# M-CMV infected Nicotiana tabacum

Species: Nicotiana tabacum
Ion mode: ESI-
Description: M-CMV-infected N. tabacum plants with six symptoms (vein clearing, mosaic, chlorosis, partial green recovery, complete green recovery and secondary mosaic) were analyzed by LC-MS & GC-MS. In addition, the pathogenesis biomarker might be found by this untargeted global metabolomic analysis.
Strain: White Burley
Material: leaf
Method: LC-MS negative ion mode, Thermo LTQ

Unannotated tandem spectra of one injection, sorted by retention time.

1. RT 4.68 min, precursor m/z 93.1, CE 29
|mz|Abundance|
|:---|:---|
|92.7|999|

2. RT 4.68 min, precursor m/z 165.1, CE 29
|mz|Abundance|
|:---|:---|
|74.7|270|
|86.8|222|
|92.9|418|
|100.9|420|
|101.9|368|
|121.0|446|
|132.9|637|
|133.9|283|
|135.9|293|
|136.8|999|
|146.9|948|
|148.1|252|
|149.0|858|
|165.0|471|

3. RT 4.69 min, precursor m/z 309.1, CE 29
|mz|Abundance|
|:---|:---|
|171.0|138|
|172.0|14|
|211.1|111|
|237.0|15|
|264.3|19|
|265.1|46|
|273.1|46|
|281.3|16|
|290.3|227|
|291.2|999|
|292.3|83|

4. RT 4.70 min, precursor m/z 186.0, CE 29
|mz|Abundance|
|:---|:---|
|90.8|228|
|91.8|264|
|92.9|294|
|116.0|223|
|121.9|165|
|123.9|341|
|124.9|305|
|141.1|273|
|146.0|241|
|147.0|494|
|148.0|613|
|165.9|554|
|167.0|999|
|168.0|559|

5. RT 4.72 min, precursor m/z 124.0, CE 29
|mz|Abundance|
|:---|:---|
|59.0|15|
|59.7|40|
|61.7|570|
|79.1|131|
|79.8|383|
|81.0|18|
|90.8|178|
|103.0|20|
|104.0|37|
|104.9|191|
|108.7|30|
|124.0|999|

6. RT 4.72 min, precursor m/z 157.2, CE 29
|mz|Abundance|
|:---|:---|
|112.8|11|
|139.0|9|
|156.9|999|

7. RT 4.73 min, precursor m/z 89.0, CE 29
|mz|Abundance|
|:---|:---|
|87.8|150|
|88.8|999|

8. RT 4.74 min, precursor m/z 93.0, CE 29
|mz|Abundance|
|:---|:---|
|73.0|1|
|73.9|3|
|92.8|999|

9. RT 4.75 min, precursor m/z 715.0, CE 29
|mz|Abundance|
|:---|:---|
|246.9|10|
|366.0|15|
|478.6|10|
|517.1|15|
|599.4|11|
|608.2|15|
|629.5|10|
|669.2|14|
|670.8|211|
|671.4|999|
|696.6|11|
|699.3|30|

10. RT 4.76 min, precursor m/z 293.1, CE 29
|mz|Abundance|
|:---|:---|
|221.1|369|
|236.0|999|
|237.1|12|

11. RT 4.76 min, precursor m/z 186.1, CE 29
|mz|Abundance|
|:---|:---|
|91.8|234|
|92.8|195|
|115.8|126|
|123.0|137|
|124.0|410|
|125.0|206|
|141.0|229|
|146.0|177|
|146.9|354|
|147.9|366|
|148.9|135|
|166.0|307|
|167.0|999|
|168.0|411|

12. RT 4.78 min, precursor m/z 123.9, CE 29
|mz|Abundance|
|:---|:---|
|59.9|65|
|61.2|51|
|61.8|498|
|78.5|30|
|79.7|362|
|80.9|14|
|90.8|112|
|92.0|10|
|92.9|14|
|94.9|11|
|104.8|138|
|105.9|24|
|106.9|8|
|123.8|999|
